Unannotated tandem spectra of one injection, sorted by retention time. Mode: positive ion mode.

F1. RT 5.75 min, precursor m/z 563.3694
• 136.1115 [32%]
• 158.9089 [32%]
• 169.0281 [42%]
• 177.0045 [37%]
• 212.2598 [36%]
• 232.9305 [34%]
• 246.0254 [32%]
• 255.0971 [56%]
• 256.1026 [28%]
• 265.9691 [33%]
• 277.0754 [39%]
• 283.0886 [22%]
• 298.3240 [40%]
• 311.1297 [36%]
• 327.8125 [24%]
• 329.8589 [28%]
• 336.9417 [26%]
• 339.1886 [20%]
• 350.8966 [36%]
• 368.8064 [37%]
• 372.1046 [32%]
• 374.9897 [28%]
• 390.8675 [32%]
• 404.1005 [28%]
• 412.8534 [35%]
• 488.1241 [37%]
• 519.2040 [33%]
• 563.3693 [100%]

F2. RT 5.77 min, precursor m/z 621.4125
• 132.9811 [28%]
• 159.9796 [36%]
• 161.0487 [36%]
• 164.0812 [45%]
• 167.1059 [33%]
• 175.0321 [31%]
• 227.1469 [26%]
• 232.8911 [34%]
• 232.9913 [27%]
• 240.9601 [41%]
• 242.9601 [31%]
• 258.9690 [32%]
• 299.8041 [34%]
• 352.9054 [31%]
• 380.1332 [33%]
• 382.3795 [26%]
• 399.8627 [46%]
• 404.1246 [34%]
• 430.1121 [27%]
• 451.0911 [36%]
• 482.7524 [41%]
• 537.3922 [26%]
• 539.4288 [45%]
• 578.1287 [31%]
• 578.3537 [33%]
• 588.2944 [25%]
• 619.4020 [34%]
• 621.4189 [100%]

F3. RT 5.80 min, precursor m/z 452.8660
• 107.9666 [47%]
• 136.9254 [60%]
• 138.0666 [80%]
• 158.9013 [8%]
• 171.0602 [63%]
• 186.9184 [58%]
• 203.0651 [57%]
• 210.0645 [60%]
• 256.8082 [20%]
• 285.8848 [63%]
• 287.8974 [47%]
• 306.8822 [75%]
• 325.1655 [50%]
• 333.1854 [23%]
• 342.3039 [37%]
• 351.1388 [45%]
• 352.1428 [62%]
• 356.8832 [38%]
• 359.2408 [100%]
• 369.1541 [45%]
• 388.1570 [53%]
• 391.1389 [22%]
• 405.1492 [43%]
• 422.1740 [67%]

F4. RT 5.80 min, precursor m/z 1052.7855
• 226.9487 [8%]
• 245.0585 [9%]
• 324.1577 [12%]
• 345.0379 [9%]
• 365.1270 [10%]
• 411.8791 [8%]
• 437.1931 [7%]
• 442.7137 [9%]
• 479.1075 [9%]
• 491.2817 [9%]
• 499.4234 [8%]
• 528.1260 [10%]
• 537.3347 [10%]
• 537.3904 [100%]
• 538.3932 [30%]
• 539.3867 [13%]
• 541.6633 [7%]
• 546.8126 [10%]
• 602.8016 [12%]
• 619.1241 [8%]
• 771.7089 [12%]
• 801.5381 [7%]
• 880.1617 [8%]
• 899.9280 [8%]
• 909.8004 [10%]
• 915.3077 [11%]
• 941.6697 [10%]
• 955.9723 [12%]

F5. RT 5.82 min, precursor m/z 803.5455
• 105.9966 [8%]
• 233.0915 [10%]
• 252.9034 [7%]
• 259.0906 [7%]
• 289.1520 [10%]
• 291.1486 [9%]
• 301.8546 [7%]
• 307.1649 [8%]
• 342.3078 [9%]
• 365.9262 [10%]
• 366.9397 [8%]
• 369.1964 [11%]
• 371.1761 [9%]
• 373.1689 [8%]
• 403.8245 [9%]
• 443.3424 [8%]
• 472.3835 [7%]
• 493.5654 [6%]
• 512.8519 [9%]
• 537.1890 [11%]
• 537.3937 [100%]
• 538.3986 [44%]
• 538.4453 [8%]
• 539.3758 [18%]
• 539.3947 [9%]
• 539.4081 [11%]
• 540.3906 [11%]
• 717.3839 [7%]

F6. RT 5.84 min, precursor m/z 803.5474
• 107.9730 [17%]
• 124.9337 [16%]
• 208.9586 [15%]
• 272.7964 [14%]
• 288.9117 [14%]
• 289.1561 [16%]
• 294.9409 [19%]
• 316.1810 [13%]
• 333.9746 [19%]
• 413.0963 [16%]
• 414.2744 [16%]
• 416.0384 [19%]
• 471.9648 [16%]
• 527.1848 [14%]
• 533.4778 [19%]
• 535.4287 [14%]
• 536.5438 [17%]
• 537.3938 [100%]
• 538.3156 [17%]
• 538.3976 [79%]
• 539.4077 [21%]
• 540.3843 [13%]
• 540.4034 [16%]
• 541.2704 [13%]
• 567.1653 [15%]
• 642.9927 [15%]
• 693.0305 [17%]
• 736.5198 [15%]

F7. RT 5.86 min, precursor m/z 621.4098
• 132.9907 [62%]
• 145.1022 [64%]
• 200.9521 [79%]
• 225.1416 [85%]
• 240.9633 [66%]
• 263.1043 [53%]
• 265.9626 [96%]
• 273.0692 [70%]
• 277.1892 [55%]
• 312.9862 [83%]
• 333.1167 [79%]
• 334.1309 [100%]
• 355.3249 [57%]
• 362.7201 [53%]
• 369.1506 [70%]
• 372.1508 [81%]
• 408.7510 [74%]
• 412.8373 [77%]
• 426.3518 [83%]
• 472.9764 [74%]
• 527.2806 [66%]
• 560.2094 [79%]
• 577.3270 [70%]
• 577.3451 [85%]
• 606.7913 [89%]
• 619.3228 [70%]
• 619.3575 [62%]
• 619.4070 [79%]

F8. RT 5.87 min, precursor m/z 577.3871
• 104.0508 [44%]
• 107.9667 [38%]
• 240.9231 [35%]
• 256.0148 [28%]
• 288.9184 [40%]
• 296.1829 [31%]
• 306.0532 [5%]
• 306.8790 [36%]
• 309.1705 [43%]
• 311.2071 [35%]
• 314.9682 [12%]
• 358.1555 [29%]
• 367.8783 [47%]
• 382.7493 [28%]
• 387.1502 [38%]
• 444.5041 [16%]
• 447.0801 [13%]
• 451.2264 [25%]
• 498.8014 [36%]
• 502.1764 [13%]
• 557.2925 [40%]
• 567.4969 [30%]
• 569.7371 [37%]
• 575.3518 [27%]
• 577.3951 [100%]

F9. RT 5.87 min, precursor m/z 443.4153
• 125.0916 [18%]
• 130.8916 [15%]
• 145.0663 [12%]
• 151.0673 [14%]
• 156.0666 [18%]
• 175.0058 [11%]
• 187.9458 [11%]
• 197.0216 [9%]
• 201.0534 [12%]
• 211.9323 [14%]
• 217.1095 [11%]
• 233.0825 [13%]
• 263.0978 [12%]
• 283.2495 [18%]
• 310.8525 [8%]
• 323.8320 [13%]
• 324.3260 [100%]
• 324.8500 [11%]
• 325.3279 [22%]
• 327.7802 [13%]
• 331.8719 [6%]
• 342.2416 [15%]
• 359.2449 [16%]
• 363.1410 [16%]
• 369.1582 [15%]
• 371.9013 [10%]
• 419.1781 [11%]
• 423.6807 [8%]

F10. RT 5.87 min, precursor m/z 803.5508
• 133.9814 [31%]
• 161.8454 [23%]
• 232.7575 [22%]
• 291.2065 [27%]
• 317.8855 [19%]
• 354.8711 [24%]
• 356.1620 [24%]
• 359.9885 [22%]
• 386.8566 [24%]
• 407.1751 [20%]
• 456.9818 [23%]
• 485.8886 [22%]
• 499.1659 [28%]
• 500.8215 [19%]
• 513.3750 [29%]
• 536.3362 [17%]
• 537.3996 [100%]
• 538.4015 [25%]
• 539.3815 [34%]
• 539.4071 [29%]
• 540.4007 [22%]
• 541.6314 [17%]
• 546.2919 [27%]
• 553.4044 [18%]
• 605.0912 [19%]
• 678.0693 [24%]
• 741.0366 [21%]
• 801.3417 [19%]

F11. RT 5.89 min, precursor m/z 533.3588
• 105.0011 [51%]
• 107.9626 [42%]
• 143.0192 [100%]
• 150.9060 [13%]
• 189.0143 [36%]
• 259.0331 [10%]
• 273.9218 [35%]
• 275.2641 [41%]
• 289.0640 [5%]
• 309.1845 [35%]
• 381.8661 [49%]
• 383.0961 [26%]
• 385.1362 [45%]
• 400.8466 [40%]
• 414.6836 [47%]
• 417.1596 [15%]
• 420.2058 [67%]
• 427.1907 [38%]
• 430.9589 [39%]
• 433.9513 [37%]
• 467.2157 [20%]
• 487.3376 [26%]
• 489.0967 [12%]
• 499.3706 [41%]
• 520.0846 [13%]
• 530.7369 [37%]
• 531.3653 [34%]

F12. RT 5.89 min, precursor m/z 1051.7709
• 107.9688 [8%]
• 135.0040 [9%]
• 225.0491 [10%]
• 226.9580 [9%]
• 259.9629 [6%]
• 334.1129 [8%]
• 349.4109 [7%]
• 369.8891 [6%]
• 370.9118 [8%]
• 387.1738 [8%]
• 407.1311 [7%]
• 448.8326 [6%]
• 494.8577 [6%]
• 505.6659 [9%]
• 536.9818 [8%]
• 537.3973 [100%]
• 537.4487 [12%]
• 538.3990 [35%]
• 539.3887 [18%]
• 599.3720 [7%]
• 710.0467 [9%]
• 771.7209 [8%]
• 801.3194 [7%]
• 815.5799 [6%]
• 844.2527 [7%]
• 878.1328 [7%]
• 909.7835 [8%]
• 945.0146 [6%]

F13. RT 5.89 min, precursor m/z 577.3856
• 156.9486 [88%]
• 168.9351 [68%]
• 207.0783 [58%]
• 207.0984 [75%]
• 240.9726 [45%]
• 252.8845 [53%]
• 289.9919 [20%]
• 300.9909 [67%]
• 321.1800 [58%]
• 354.9200 [65%]
• 368.8372 [32%]
• 371.2415 [100%]
• 394.8679 [55%]
• 410.1607 [57%]
• 468.3263 [88%]
• 477.8238 [58%]
• 499.0638 [17%]
• 510.1559 [55%]
• 527.1985 [28%]
• 574.4071 [47%]
• 574.7935 [58%]

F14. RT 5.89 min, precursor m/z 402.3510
• 124.0321 [13%]
• 181.1595 [16%]
• 228.2522 [18%]
• 239.0609 [19%]
• 244.9404 [9%]
• 283.2654 [100%]
• 283.9534 [5%]
• 284.2453 [18%]
• 284.2838 [20%]
• 285.2697 [16%]
• 286.1881 [18%]
• 291.2982 [14%]
• 293.8959 [8%]
• 297.2972 [9%]
• 315.0672 [12%]
• 322.8551 [16%]
• 323.0840 [13%]
• 335.0048 [19%]
• 354.2379 [9%]
• 359.2601 [12%]

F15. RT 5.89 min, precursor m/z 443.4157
• 98.0669 [100%]
• 123.9169 [8%]
• 128.9543 [69%]
• 163.0122 [68%]
• 163.0834 [17%]
• 179.9294 [44%]
• 207.0439 [81%]
• 226.9280 [54%]
• 227.1170 [75%]
• 232.0354 [64%]
• 259.1837 [81%]
• 270.9291 [25%]
• 279.0979 [58%]
• 282.8578 [93%]
• 313.1448 [75%]
• 321.7046 [90%]
• 324.3307 [73%]
• 325.3381 [76%]
• 327.3840 [47%]
• 331.0168 [80%]
• 356.0570 [68%]
• 378.2498 [46%]
• 379.1290 [61%]
• 399.2502 [58%]
• 419.1719 [69%]
• 422.1541 [66%]
• 426.0808 [58%]
• 437.1830 [58%]

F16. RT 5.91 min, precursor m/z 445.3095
• 107.9627 [27%]
• 128.0699 [24%]
• 158.9722 [20%]
• 217.0041 [19%]
• 233.0796 [18%]
• 236.7494 [28%]
• 261.1389 [10%]
• 266.8302 [16%]
• 269.9931 [16%]
• 283.1057 [28%]
• 289.9412 [25%]
• 293.9950 [32%]
• 321.1980 [17%]
• 324.3258 [58%]
• 325.3311 [17%]
• 327.0457 [7%]
• 331.9991 [22%]
• 342.9492 [3%]
• 345.8523 [23%]
• 357.9487 [17%]
• 365.1466 [32%]
• 406.0116 [10%]
• 417.3631 [3%]
• 419.1663 [19%]
• 429.2461 [18%]
• 435.2212 [19%]
• 445.3127 [100%]

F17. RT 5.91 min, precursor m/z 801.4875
• 128.8820 [18%]
• 132.9904 [20%]
• 146.0197 [15%]
• 192.0114 [14%]
• 226.9543 [18%]
• 256.0087 [19%]
• 265.0937 [24%]
• 267.1099 [14%]
• 283.9469 [16%]
• 293.0923 [15%]
• 294.1048 [18%]
• 304.9125 [14%]
• 362.8518 [25%]
• 368.1458 [17%]
• 371.1765 [19%]
• 413.2260 [24%]
• 421.1326 [14%]
• 429.2173 [16%]
• 432.2078 [14%]
• 474.2979 [24%]
• 495.2875 [15%]
• 515.3209 [24%]
• 537.3985 [23%]
• 579.1634 [16%]
• 718.7660 [17%]
• 727.0282 [24%]
• 766.3895 [16%]
• 801.4943 [100%]

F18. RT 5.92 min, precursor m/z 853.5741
• 221.9666 [26%]
• 285.9998 [20%]
• 293.1050 [35%]
• 335.2855 [27%]
• 337.0919 [26%]
• 338.2366 [32%]
• 358.1370 [25%]
• 369.1471 [29%]
• 369.7744 [23%]
• 370.0539 [35%]
• 398.8370 [32%]
• 415.2108 [32%]
• 494.9199 [23%]
• 537.3876 [100%]
• 538.4405 [44%]
• 568.8352 [27%]
• 571.2968 [36%]
• 607.9454 [21%]
• 674.6484 [24%]
• 678.7333 [23%]
• 681.3180 [19%]
• 694.1735 [37%]
• 705.0230 [31%]
• 756.5313 [29%]
• 808.0213 [20%]
• 828.8375 [23%]
• 847.5353 [48%]
• 851.5728 [26%]

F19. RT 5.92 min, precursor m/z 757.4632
• 135.0061 [100%]
• 156.9507 [98%]
• 211.1365 [59%]
• 241.0036 [67%]
• 243.0813 [59%]
• 244.9000 [72%]
• 248.8810 [76%]
• 294.9000 [57%]
• 303.1461 [81%]
• 316.1706 [85%]
• 331.9301 [63%]
• 358.8492 [83%]
• 371.1558 [96%]
• 373.8578 [67%]
• 389.0600 [89%]
• 390.1089 [65%]
• 402.8416 [59%]
• 504.2172 [57%]
• 527.1668 [57%]
• 537.3903 [93%]
• 540.1183 [59%]
• 553.3907 [61%]
• 567.6207 [81%]
• 658.7690 [81%]
• 682.3782 [65%]
• 692.3184 [63%]
• 711.0816 [72%]
• 752.4093 [67%]

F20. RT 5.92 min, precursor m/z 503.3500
• 149.0609 [12%]
• 152.9939 [93%]
• 173.1546 [12%]
• 218.1608 [63%]
• 273.1648 [98%]
• 277.1265 [76%]
• 306.8967 [76%]
• 318.8623 [93%]
• 318.9014 [83%]
• 336.8836 [100%]
• 371.1535 [63%]
• 424.1810 [85%]
• 432.9446 [59%]
• 468.2447 [22%]
• 473.2062 [61%]

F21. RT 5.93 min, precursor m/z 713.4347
• 129.0175 [9%]
• 199.0891 [7%]
• 215.0878 [6%]
• 216.0989 [7%]
• 245.0992 [7%]
• 260.2004 [7%]
• 285.9592 [9%]
• 287.1519 [7%]
• 301.1635 [8%]
• 302.8722 [8%]
• 303.1459 [8%]
• 330.8900 [7%]
• 337.1099 [7%]
• 371.1725 [6%]
• 384.9369 [6%]
• 390.9268 [6%]
• 392.2028 [6%]
• 439.1451 [7%]
• 461.1823 [6%]
• 475.9597 [7%]
• 492.4387 [7%]
• 507.7850 [6%]
• 539.4613 [8%]
• 668.9219 [7%]
• 695.8100 [7%]
• 711.2244 [6%]
• 711.8615 [9%]
• 713.4432 [100%]

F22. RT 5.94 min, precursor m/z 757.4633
• 129.9869 [11%]
• 135.0040 [15%]
• 142.9312 [12%]
• 149.0681 [13%]
• 199.0972 [15%]
• 286.9360 [11%]
• 357.1469 [11%]
• 359.1733 [10%]
• 371.1609 [12%]
• 373.9153 [11%]
• 376.2628 [10%]
• 401.8593 [12%]
• 408.1960 [10%]
• 423.1565 [15%]
• 431.1117 [10%]
• 434.7975 [12%]
• 445.0792 [14%]
• 478.1371 [10%]
• 481.1840 [15%]
• 494.8089 [11%]
• 507.2784 [13%]
• 510.7719 [12%]
• 519.3721 [14%]
• 600.3761 [11%]
• 611.1183 [12%]
• 689.2891 [12%]
• 750.2430 [10%]
• 757.4697 [100%]

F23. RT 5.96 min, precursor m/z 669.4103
• 128.9518 [7%]
• 156.0739 [6%]
• 171.0632 [6%]
• 186.0893 [5%]
• 214.9037 [6%]
• 215.0890 [11%]
• 215.1138 [5%]
• 233.1947 [5%]
• 240.9136 [7%]
• 243.1158 [6%]
• 266.0922 [5%]
• 293.1044 [9%]
• 303.1455 [5%]
• 303.8979 [6%]
• 339.0527 [5%]
• 344.9454 [6%]
• 368.1528 [5%]
• 371.1658 [10%]
• 419.2266 [5%]
• 463.2373 [11%]
• 488.8532 [7%]
• 527.3395 [7%]
• 537.3953 [10%]
• 543.7590 [5%]
• 565.9754 [5%]
• 581.4157 [7%]
• 667.0385 [5%]
• 669.4146 [100%]

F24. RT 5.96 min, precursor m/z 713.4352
• 141.0550 [28%]
• 141.0715 [21%]
• 189.0496 [20%]
• 200.1008 [26%]
• 215.1021 [18%]
• 287.1447 [14%]
• 304.9536 [19%]
• 354.9082 [18%]
• 360.8193 [17%]
• 375.2033 [17%]
• 386.8718 [18%]
• 407.1707 [13%]
• 413.9254 [18%]
• 440.8604 [15%]
• 458.1307 [14%]
• 500.0507 [13%]
• 502.3186 [18%]
• 505.9248 [25%]
• 507.2284 [18%]
• 526.7957 [15%]
• 537.3979 [13%]
• 545.0825 [16%]
• 561.3353 [22%]
• 613.0970 [14%]
• 613.7625 [15%]
• 618.1291 [14%]
• 630.3817 [17%]
• 713.4400 [100%]

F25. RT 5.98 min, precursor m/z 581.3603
• 112.0476 [6%]
• 135.9421 [7%]
• 141.0527 [11%]
• 144.0421 [5%]
• 155.0721 [5%]
• 171.0581 [5%]
• 200.1007 [6%]
• 243.1245 [6%]
• 244.1299 [5%]
• 259.1190 [7%]
• 262.1012 [5%]
• 281.1164 [5%]
• 303.1458 [5%]
• 315.1801 [6%]
• 331.1651 [5%]
• 337.1129 [5%]
• 337.2962 [7%]
• 357.1542 [5%]
• 371.1646 [5%]
• 380.0983 [7%]
• 432.8654 [6%]
• 470.2619 [5%]
• 488.2341 [5%]
• 509.2794 [10%]
• 573.1720 [5%]
• 579.3422 [5%]
• 579.7329 [6%]
• 581.3634 [100%]

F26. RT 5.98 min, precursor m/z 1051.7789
• 129.0604 [7%]
• 132.9857 [10%]
• 226.9489 [8%]
• 250.1792 [6%]
• 265.1809 [6%]
• 292.6789 [6%]
• 354.1590 [7%]
• 371.1543 [6%]
• 387.6907 [6%]
• 389.1735 [6%]
• 390.2107 [7%]
• 397.2879 [5%]
• 416.6798 [6%]
• 456.1141 [6%]
• 491.8424 [5%]
• 494.1404 [5%]
• 525.9012 [6%]
• 537.3952 [100%]
• 538.3983 [23%]
• 539.3970 [9%]
• 540.3890 [6%]
• 544.7856 [6%]
• 673.3404 [5%]
• 713.1681 [6%]
• 830.7457 [5%]
• 906.9157 [5%]
• 918.8341 [5%]
• 1005.2932 [7%]

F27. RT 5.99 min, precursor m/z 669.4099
• 128.9587 [19%]
• 143.0239 [15%]
• 155.0661 [23%]
• 216.8954 [20%]
• 245.1147 [26%]
• 250.0155 [16%]
• 267.9690 [19%]
• 271.1419 [25%]
• 298.0834 [27%]
• 331.1651 [27%]
• 337.8264 [22%]
• 340.1313 [21%]
• 371.1735 [26%]
• 377.9052 [23%]
• 414.8455 [15%]
• 426.0518 [17%]
• 448.7311 [21%]
• 455.0903 [15%]
• 492.3237 [20%]
• 512.3066 [18%]
• 518.1570 [20%]
• 524.2639 [18%]
• 528.6112 [21%]
• 537.3945 [30%]
• 539.3917 [16%]
• 570.4259 [16%]
• 658.5793 [17%]
• 669.4140 [100%]

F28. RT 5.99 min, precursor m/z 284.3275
• 106.0683 [28%]
• 173.0339 [29%]
• 206.1884 [9%]
• 215.1140 [34%]
• 246.2315 [34%]
• 247.0067 [38%]
• 270.0419 [35%]
• 284.3292 [100%]

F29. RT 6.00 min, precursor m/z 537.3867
• 111.0409 [22%]
• 112.0481 [19%]
• 126.0664 [19%]
• 127.0382 [19%]
• 142.0627 [33%]
• 155.0685 [17%]
• 156.0756 [31%]
• 170.1013 [16%]
• 188.0646 [29%]
• 199.0943 [17%]
• 200.1012 [17%]
• 201.0935 [20%]
• 227.1201 [16%]
• 250.1796 [16%]
• 288.9255 [18%]
• 289.1691 [21%]
• 324.0473 [19%]
• 369.0630 [18%]
• 369.2083 [48%]
• 389.1661 [19%]
• 395.2718 [16%]
• 414.0276 [16%]
• 425.2182 [26%]
• 464.2567 [18%]
• 477.0892 [16%]
• 498.5041 [18%]
• 504.1458 [20%]
• 537.3933 [100%]

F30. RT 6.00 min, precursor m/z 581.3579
• 186.0897 [52%]
• 192.1080 [42%]
• 199.0946 [52%]
• 200.9326 [49%]
• 214.1158 [53%]
• 218.0771 [45%]
• 237.8655 [68%]
• 243.1124 [58%]
• 244.9032 [49%]
• 301.1741 [47%]
• 317.1552 [74%]
• 322.7409 [44%]
• 350.9120 [41%]
• 366.1400 [68%]
• 366.8716 [59%]
• 375.1868 [42%]
• 388.2479 [44%]
• 395.2678 [47%]
• 399.1392 [44%]
• 405.7431 [41%]
• 481.0797 [41%]
• 503.6543 [49%]
• 509.2699 [49%]
• 523.2625 [41%]
• 548.8494 [100%]
• 554.9839 [48%]
• 572.6821 [62%]
• 573.5350 [41%]

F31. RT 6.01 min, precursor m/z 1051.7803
• 129.0504 [12%]
• 149.0415 [9%]
• 172.0486 [8%]
• 202.9237 [9%]
• 264.8864 [11%]
• 274.2746 [9%]
• 287.1487 [9%]
• 288.9830 [11%]
• 346.7821 [9%]
• 351.4305 [8%]
• 369.2083 [9%]
• 389.1387 [10%]
• 423.7057 [11%]
• 496.3069 [10%]
• 497.5758 [8%]
• 504.3022 [11%]
• 534.1312 [9%]
• 536.6226 [9%]
• 537.3952 [100%]
• 538.3976 [75%]
• 539.4002 [24%]
• 540.4006 [14%]
• 565.1341 [12%]
• 607.0371 [9%]
• 636.3788 [12%]
• 815.7397 [8%]
• 852.0029 [10%]
• 943.4619 [9%]

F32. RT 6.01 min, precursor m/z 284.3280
• 149.1338 [67%]
• 172.1008 [100%]
• 173.0316 [69%]
• 178.0576 [55%]
• 191.2125 [37%]
• 199.0777 [69%]
• 253.0589 [59%]

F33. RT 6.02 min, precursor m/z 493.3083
• 127.0378 [8%]
• 139.0815 [8%]
• 141.0552 [7%]
• 142.0558 [8%]
• 155.0648 [12%]
• 169.0696 [7%]
• 172.0686 [7%]
• 220.9238 [7%]
• 227.1289 [7%]
• 243.1184 [14%]
• 255.0413 [7%]
• 259.1151 [13%]
• 260.9397 [7%]
• 262.1045 [9%]
• 274.9735 [8%]
• 287.1754 [7%]
• 298.0836 [16%]
• 361.2055 [7%]
• 383.1778 [9%]
• 395.7582 [7%]
• 397.2325 [9%]
• 401.1629 [8%]
• 403.1650 [10%]
• 405.1736 [8%]
• 421.3121 [10%]
• 458.0759 [7%]
• 467.9817 [7%]
• 493.3147 [100%]

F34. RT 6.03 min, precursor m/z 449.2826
• 127.0335 [18%]
• 182.0930 [13%]
• 191.0638 [22%]
• 191.2289 [19%]
• 199.1006 [14%]
• 203.1163 [16%]
• 215.0863 [14%]
• 218.9315 [15%]
• 223.0471 [17%]
• 239.0023 [11%]
• 254.1838 [12%]
• 258.9944 [19%]
• 259.9821 [12%]
• 262.8978 [14%]
• 277.1362 [14%]
• 279.1178 [16%]
• 321.2763 [14%]
• 337.1794 [12%]
• 341.8367 [12%]
• 351.1397 [13%]
• 352.1282 [14%]
• 366.1511 [16%]
• 366.2691 [12%]
• 397.4150 [16%]
• 405.1614 [18%]
• 427.1536 [13%]
• 444.7686 [16%]
• 449.2881 [100%]

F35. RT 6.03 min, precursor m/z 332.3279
• 133.8755 [40%]
• 172.9450 [14%]
• 177.0231 [45%]
• 200.8506 [44%]
• 206.1499 [5%]
• 240.0527 [29%]
• 240.2720 [100%]
• 240.7841 [18%]
• 241.2733 [77%]
• 330.3110 [33%]
• 332.3234 [73%]

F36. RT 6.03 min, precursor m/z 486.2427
• 112.0877 [36%]
• 114.0517 [35%]
• 128.0754 [62%]
• 156.0653 [28%]
• 174.0828 [31%]
• 177.8662 [40%]
• 191.0720 [29%]
• 204.9244 [33%]
• 205.0868 [33%]
• 206.0999 [33%]
• 233.0810 [42%]
• 237.0004 [62%]
• 245.0774 [32%]
• 247.1069 [30%]
• 291.0231 [28%]
• 329.1545 [35%]
• 365.1447 [41%]
• 371.1648 [29%]
• 383.1576 [72%]
• 384.1602 [44%]
• 388.1405 [100%]
• 389.1437 [43%]
• 391.0881 [34%]
• 419.1867 [30%]
• 421.1347 [37%]
• 437.1776 [44%]
• 467.1210 [33%]
• 484.2975 [32%]

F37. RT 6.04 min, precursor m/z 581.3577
• 139.9558 [3%]
• 165.1333 [28%]
• 171.0604 [10%]
• 227.1259 [29%]
• 247.0631 [28%]
• 258.1050 [29%]
• 262.9623 [29%]
• 267.1715 [22%]
• 280.9129 [20%]
• 322.7943 [22%]
• 358.1556 [20%]
• 371.1840 [5%]
• 372.1970 [20%]
• 375.1826 [12%]
• 383.8599 [28%]
• 389.1265 [14%]
• 410.1888 [26%]
• 415.7501 [18%]
• 422.4976 [28%]
• 447.3790 [3%]
• 509.2706 [18%]
• 516.2290 [18%]
• 577.2965 [19%]
• 579.3642 [34%]
• 579.4073 [16%]
• 581.3602 [100%]

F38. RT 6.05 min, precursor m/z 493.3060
• 102.1189 [78%]
• 148.9148 [64%]
• 171.0680 [97%]
• 229.0645 [62%]
• 234.1013 [100%]
• 258.9591 [60%]
• 272.7960 [79%]
• 279.1807 [71%]
• 281.1495 [76%]
• 283.9933 [60%]
• 284.0604 [79%]
• 287.1515 [91%]
• 333.0655 [60%]
• 348.1652 [62%]
• 364.9558 [74%]
• 365.1497 [88%]
• 371.1605 [67%]
• 374.0149 [62%]
• 383.1579 [67%]
• 387.1263 [69%]
• 401.1927 [95%]
• 419.1841 [71%]
• 421.1808 [60%]
• 421.2094 [60%]
• 435.2286 [67%]
• 437.2448 [59%]
• 444.1135 [64%]
• 452.2158 [78%]

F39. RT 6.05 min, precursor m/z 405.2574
• 127.0334 [20%]
• 133.0668 [18%]
• 134.0757 [10%]
• 147.0264 [9%]
• 191.1158 [19%]
• 222.9665 [15%]
• 223.2029 [3%]
• 257.1463 [18%]
• 275.9146 [16%]
• 277.0564 [15%]
• 284.2583 [7%]
• 287.1886 [20%]
• 405.2563 [100%]

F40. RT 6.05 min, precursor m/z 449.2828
• 107.9935 [55%]
• 156.9504 [43%]
• 161.0006 [53%]
• 186.0025 [65%]
• 207.0293 [55%]
• 218.0986 [39%]
• 236.9848 [54%]
• 240.9815 [100%]
• 255.0124 [39%]
• 266.0792 [47%]
• 266.9533 [55%]
• 309.0372 [51%]
• 332.0782 [53%]
• 349.1722 [47%]
• 351.1388 [57%]
• 365.1382 [68%]
• 369.1327 [49%]
• 383.1735 [61%]
• 388.0550 [59%]
• 391.4734 [51%]
• 403.1525 [49%]
• 404.6971 [72%]
• 415.7455 [59%]
• 420.1766 [43%]
• 420.4296 [43%]
• 428.2233 [45%]
• 438.1900 [54%]
• 443.6522 [66%]

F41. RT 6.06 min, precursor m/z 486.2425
• 156.0615 [42%]
• 174.9766 [56%]
• 179.1930 [44%]
• 187.1089 [38%]
• 226.0471 [35%]
• 233.0744 [37%]
• 234.0891 [55%]
• 255.0060 [46%]
• 262.1461 [46%]
• 269.9763 [37%]
• 273.0722 [36%]
• 274.0202 [37%]
• 281.1195 [49%]
• 285.9857 [37%]
• 301.1424 [37%]
• 309.1106 [44%]
• 329.1288 [46%]
• 342.8490 [47%]
• 357.1051 [36%]
• 357.1765 [35%]
• 365.1461 [44%]
• 383.1640 [36%]
• 388.1255 [45%]
• 401.1585 [100%]
• 419.1860 [57%]
• 437.1871 [56%]
• 444.2100 [38%]
• 460.2162 [39%]

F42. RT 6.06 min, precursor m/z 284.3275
• 141.8219 [100%]
• 183.1255 [74%]
• 197.0745 [90%]

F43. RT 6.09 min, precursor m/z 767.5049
• 134.8860 [36%]
• 142.1635 [39%]
• 173.0235 [34%]
• 217.0918 [23%]
• 220.9415 [28%]
• 221.0747 [48%]
• 251.1750 [28%]
• 308.8730 [29%]
• 370.3616 [31%]
• 371.1566 [38%]
• 371.3756 [27%]
• 372.1748 [34%]
• 389.2559 [29%]
• 420.1770 [25%]
• 421.2220 [23%]
• 442.9151 [31%]
• 450.8797 [52%]
• 456.8505 [24%]
• 476.2065 [25%]
• 537.4197 [33%]
• 538.3707 [28%]
• 553.7695 [23%]
• 621.3303 [40%]
• 624.7532 [29%]
• 677.9861 [29%]
• 708.3344 [25%]
• 765.4933 [39%]
• 767.5067 [100%]

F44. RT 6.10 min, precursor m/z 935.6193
• 103.9270 [13%]
• 140.9582 [10%]
• 146.9824 [19%]
• 203.0482 [11%]
• 221.0539 [34%]
• 227.1318 [10%]
• 282.9446 [9%]
• 321.1398 [18%]
• 352.8343 [15%]
• 358.1516 [11%]
• 362.7920 [12%]
• 371.1650 [12%]
• 388.0199 [9%]
• 419.1801 [9%]
• 420.1885 [17%]
• 421.2336 [100%]
• 422.1006 [11%]
• 422.2410 [16%]
• 454.0081 [10%]
• 459.0772 [11%]
• 480.8825 [10%]
• 508.1211 [13%]
• 515.2660 [10%]
• 532.1038 [11%]
• 544.3257 [10%]
• 624.7431 [10%]
• 799.2581 [10%]
• 866.2180 [9%]

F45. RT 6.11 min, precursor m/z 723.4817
• 227.9604 [36%]
• 321.1655 [34%]
• 357.1655 [30%]
• 371.1614 [35%]
• 373.1266 [23%]
• 374.1561 [38%]
• 375.9460 [26%]
• 386.8955 [29%]
• 391.1469 [23%]
• 413.1486 [23%]
• 421.2509 [24%]
• 422.2438 [26%]
• 452.1822 [42%]
• 459.9945 [19%]
• 460.8358 [20%]
• 492.7653 [22%]
• 506.7806 [21%]
• 536.5803 [49%]
• 537.4122 [36%]
• 549.8795 [26%]
• 551.3459 [34%]
• 553.1841 [19%]
• 553.3994 [35%]
• 561.7507 [21%]
• 570.1121 [28%]
• 651.0163 [23%]
• 690.7369 [27%]
• 723.4819 [100%]

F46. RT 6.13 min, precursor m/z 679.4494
• 167.0853 [32%]
• 188.9156 [25%]
• 235.1227 [31%]
• 242.2687 [42%]
• 332.3359 [25%]
• 336.2259 [39%]
• 354.2825 [31%]
• 357.1443 [31%]
• 360.0336 [33%]
• 360.8951 [20%]
• 365.1352 [28%]
• 371.1674 [92%]
• 371.3831 [24%]
• 390.1831 [28%]
• 414.7683 [23%]
• 473.1796 [37%]
• 475.3121 [26%]
• 507.3094 [50%]
• 537.3820 [26%]
• 562.1516 [23%]
• 584.0056 [25%]
• 589.4484 [30%]
• 596.2523 [27%]
• 631.4119 [22%]
• 660.0408 [40%]
• 677.2814 [26%]
• 677.8564 [28%]
• 679.4575 [100%]

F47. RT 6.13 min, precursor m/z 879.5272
• 125.9188 [14%]
• 243.0903 [14%]
• 243.1120 [12%]
• 247.1599 [14%]
• 286.9122 [15%]
• 310.9120 [14%]
• 324.9790 [11%]
• 354.0952 [14%]
• 358.1704 [14%]
• 365.1396 [100%]
• 366.1391 [40%]
• 385.1671 [12%]
• 387.1813 [15%]
• 417.6716 [12%]
• 513.6724 [12%]
• 514.7059 [12%]
• 537.3938 [34%]
• 538.3992 [24%]
• 539.3916 [12%]
• 540.5894 [13%]
• 593.1605 [14%]
• 645.2905 [13%]
• 665.0664 [14%]
• 694.9960 [15%]
• 708.3182 [11%]
• 711.3779 [13%]
• 717.7142 [12%]
• 733.2441 [12%]

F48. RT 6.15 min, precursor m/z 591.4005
• 181.0979 [16%]
• 195.1126 [18%]
• 317.8997 [11%]
• 324.0255 [14%]
• 357.1318 [19%]
• 365.1349 [17%]
• 366.1473 [19%]
• 371.1686 [19%]
• 394.9193 [17%]
• 411.8068 [15%]
• 423.5169 [2%]
• 426.0479 [12%]
• 466.1579 [7%]
• 490.3078 [15%]
• 496.1646 [15%]
• 513.5600 [8%]
• 523.0981 [15%]
• 563.9891 [8%]
• 578.9763 [21%]
• 588.7870 [16%]
• 589.4391 [14%]
• 591.4076 [100%]

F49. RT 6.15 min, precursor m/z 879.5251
• 197.7990 [12%]
• 216.9834 [10%]
• 239.1131 [10%]
• 243.0962 [12%]
• 287.1856 [10%]
• 307.1092 [10%]
• 361.9074 [11%]
• 363.2434 [13%]
• 365.1352 [100%]
• 366.1379 [28%]
• 367.1590 [12%]
• 367.2182 [9%]
• 382.8506 [9%]
• 403.1850 [10%]
• 423.2097 [9%]
• 535.1339 [12%]
• 537.3972 [27%]
• 538.4035 [15%]
• 538.4180 [18%]
• 539.4298 [14%]
• 540.4047 [10%]
• 565.0910 [10%]
• 603.0564 [10%]
• 642.0996 [10%]
• 669.0300 [12%]
• 691.4594 [9%]
• 696.4296 [10%]
• 718.2107 [10%]

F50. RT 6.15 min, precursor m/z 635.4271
• 98.9421 [18%]
• 109.0594 [20%]
• 243.1370 [23%]
• 259.1356 [20%]
• 311.2879 [20%]
• 312.3528 [4%]
• 323.1519 [18%]
• 343.1222 [23%]
• 351.1504 [13%]
• 358.1594 [20%]
• 359.1544 [15%]
• 365.1482 [41%]
• 366.1358 [19%]
• 371.1637 [40%]
• 373.1306 [17%]
• 419.1904 [14%]
• 423.2753 [17%]
• 476.0373 [20%]
• 487.1487 [17%]
• 503.2966 [15%]
• 578.1624 [14%]
• 591.9691 [17%]
• 615.0509 [20%]
• 633.4684 [22%]
• 635.4341 [100%]

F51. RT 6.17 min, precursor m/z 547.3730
• 97.0643 [60%]
• 131.0510 [76%]
• 144.0086 [61%]
• 216.9246 [82%]
• 217.9606 [52%]
• 286.8481 [42%]
• 311.1050 [60%]
• 316.8180 [45%]
• 340.0981 [65%]
• 348.9270 [37%]
• 355.2758 [56%]
• 359.1390 [45%]
• 366.1621 [58%]
• 371.1644 [100%]
• 372.1390 [52%]
• 380.9949 [71%]
• 394.3140 [32%]
• 431.9423 [47%]
• 461.2972 [53%]
• 463.2143 [82%]
• 475.8285 [53%]
• 482.1270 [42%]
• 502.7560 [35%]
• 505.1508 [44%]
• 513.3430 [50%]
• 536.7552 [34%]
• 544.3209 [53%]
• 545.3801 [39%]

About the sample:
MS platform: maXis
Sample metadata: material: natural product library compound MLS001162685; run type: standard; method: Bruker maXis qTOF, positive ESI, C18 reversed phase LC-MS/MS
Project: NIH Natural Products Library
